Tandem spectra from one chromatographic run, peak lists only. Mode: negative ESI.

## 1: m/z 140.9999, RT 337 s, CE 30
#mz  Intensity
92.6429  100

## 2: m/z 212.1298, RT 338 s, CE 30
#mz  Intensity
92.0493  31
134.0269  5
136.0427  22
141.0004  32
146.0964  45
148.1122  100
156.0114  19

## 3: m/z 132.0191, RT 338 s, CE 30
#mz  Intensity
77.0133  100
82.9835  18
91.0286  33
128.8487  21
132.0187  24

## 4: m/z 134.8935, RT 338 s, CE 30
#mz  Intensity
99.9240  2
134.8936  100

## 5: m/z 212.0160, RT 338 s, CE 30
#mz  Intensity
92.0494  29
136.0426  20
141.0005  26
146.0966  43
148.1122  100
156.0116  22

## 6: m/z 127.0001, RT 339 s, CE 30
#mz  Intensity
73.0932  99
87.4229  100
104.9060  95

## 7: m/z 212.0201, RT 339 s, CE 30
#mz  Intensity
92.0493  31
136.0428  20
141.0003  30
146.0965  42
148.1121  100
156.0116  19

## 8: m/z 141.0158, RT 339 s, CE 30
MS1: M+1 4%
#mz  Intensity
91.8417  100

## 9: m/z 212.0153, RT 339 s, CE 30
#mz  Intensity
92.0492  30
134.0270  6
136.0427  26
141.0005  34
146.0965  47
148.1122  100
156.0114  21

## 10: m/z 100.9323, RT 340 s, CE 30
#mz  Intensity
83.9291  1
100.9323  100

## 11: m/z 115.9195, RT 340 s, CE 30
#mz  Intensity
83.9602  10
89.0132  60
90.0127  11
99.9247  14
115.9196  100

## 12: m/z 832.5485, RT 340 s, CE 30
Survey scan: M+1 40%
#mz  Intensity
78.9579  4
281.2488  4
331.2643  100
436.2841  12
750.5456  45

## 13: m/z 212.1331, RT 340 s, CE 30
#mz  Intensity
92.0492  30
134.0271  6
136.0426  21
141.0004  35
146.0965  48
148.1122  100
156.0116  19

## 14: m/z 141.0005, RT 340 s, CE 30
#mz  Intensity
141.0190  100
141.0444  67

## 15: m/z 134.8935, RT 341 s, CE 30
#mz  Intensity
99.9246  1
134.8936  100

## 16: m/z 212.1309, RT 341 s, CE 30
#mz  Intensity
92.0493  33
134.0267  7
136.0426  24
141.0005  31
146.0965  47
148.1121  100
156.0113  21

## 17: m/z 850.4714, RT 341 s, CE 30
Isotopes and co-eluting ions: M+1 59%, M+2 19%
#mz  Intensity
78.9578  45
99.9249  13
115.9197  14
141.9588  24
179.8912  35
196.8944  47
239.2377  30
331.2656  48
375.2310  52
460.1723  15
502.2058  26
790.4284  49
832.4575  21
850.4709  100

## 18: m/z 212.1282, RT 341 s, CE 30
#mz  Intensity
92.0493  30
136.0428  20
141.0004  34
146.0964  45
148.1122  100
156.0116  20

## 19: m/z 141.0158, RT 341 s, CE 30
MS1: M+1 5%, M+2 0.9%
#mz  Intensity
71.0539  52
90.9911  44
141.0194  100

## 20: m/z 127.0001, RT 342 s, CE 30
#mz  Intensity
88.1622  100
91.7476  90

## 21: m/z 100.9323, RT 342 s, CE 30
#mz  Intensity
99.9246  75
100.8497  1
100.9324  100

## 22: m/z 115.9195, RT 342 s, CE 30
#mz  Intensity
70.5152  10
75.6540  11
78.4287  11
89.0134  59
115.9195  100

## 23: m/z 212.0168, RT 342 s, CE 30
#mz  Intensity
92.0493  26
136.0425  23
141.0002  29
146.0966  42
148.1122  100
156.0116  19

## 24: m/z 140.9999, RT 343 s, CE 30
#mz  Intensity
77.2356  100

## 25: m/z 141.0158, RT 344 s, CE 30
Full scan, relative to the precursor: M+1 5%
#mz  Intensity
96.8312  32
96.8403  29
97.5850  29
129.9425  31
133.2435  31
141.0185  100

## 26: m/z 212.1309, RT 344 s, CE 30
#mz  Intensity
92.0493  29
136.0427  20
141.0005  28
146.0965  47
148.1122  100
156.0116  19

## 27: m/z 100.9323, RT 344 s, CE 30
#mz  Intensity
99.9246  63
100.9323  100

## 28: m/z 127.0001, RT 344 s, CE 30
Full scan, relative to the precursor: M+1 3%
#mz  Intensity
74.3003  100
85.7174  97

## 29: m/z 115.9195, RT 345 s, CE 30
#mz  Intensity
73.9969  10
89.0132  72
99.9250  12
115.9196  100

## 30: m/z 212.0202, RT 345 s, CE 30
#mz  Intensity
92.0494  29
136.0426  22
141.0005  30
146.0965  40
148.1122  100
156.0115  18

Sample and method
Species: Homo sapiens
Instrument: Thermo Q Exactive HF hybrid Orbitrap
Run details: genotype: wild type; mass range: lowmz; treatment: fatty acid supplementation; time: 12 days; method: reversed phase C18, negative mode; material: iPSC-derived cardiomyocytes
Data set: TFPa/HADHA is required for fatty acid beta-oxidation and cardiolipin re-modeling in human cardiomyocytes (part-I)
